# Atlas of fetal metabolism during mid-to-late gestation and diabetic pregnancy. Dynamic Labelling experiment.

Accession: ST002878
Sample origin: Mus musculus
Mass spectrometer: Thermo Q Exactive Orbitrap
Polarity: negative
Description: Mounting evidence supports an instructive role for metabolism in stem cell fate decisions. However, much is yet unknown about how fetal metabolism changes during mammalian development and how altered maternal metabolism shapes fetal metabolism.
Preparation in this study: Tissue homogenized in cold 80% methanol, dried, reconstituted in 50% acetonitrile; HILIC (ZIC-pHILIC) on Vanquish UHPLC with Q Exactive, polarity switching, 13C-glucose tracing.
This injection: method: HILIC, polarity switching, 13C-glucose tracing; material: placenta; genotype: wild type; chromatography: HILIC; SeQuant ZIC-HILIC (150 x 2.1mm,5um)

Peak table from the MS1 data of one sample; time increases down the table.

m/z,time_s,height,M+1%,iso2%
297.1515,1378,2.9e5,-,-
283.2630,1381,7.0e6,20,2
255.2317,1381,4.6e6,16,-
325.1827,1381,2.4e6,20,-
311.1673,1381,1.4e6,18,-
235.1200,1381,1.4e6,11,-
95.9786,1381,9.1e5,15,-
172.9563,1381,8.8e5,-,-
339.1982,1381,8.5e5,-,-
96.9759,1381,6.6e5,-,-
154.9457,1381,6.0e5,-,-
134.9714,1381,5.7e5,-,-
154.9581,1381,5.4e5,-,-
206.0453,1381,4.3e5,5,-
250.9464,1381,3.4e5,-,-
254.9178,1381,3.1e5,-,-
312.0097,1381,3.1e5,7,-
172.9687,1381,3.0e5,-,-
136.9413,1381,2.9e5,-,-
281.2473,1381,2.8e5,16,-
194.9508,1381,2.4e5,-,-
292.1906,1381,2.2e5,-,-
221.1533,1381,2.1e5,-,-
135.9435,1384,1.4e6,4,35
336.3256,1387,4.4e5,23,-
205.1583,1387,3.9e5,-,-
101.0592,1456,5.0e5,-,-
101.0592,1487,5.3e5,-,-
101.0592,1535,5.3e5,-,-
101.0592,1584,5.6e5,-,-
101.0592,1611,5.6e5,-,-
101.0592,1669,5.2e5,-,-
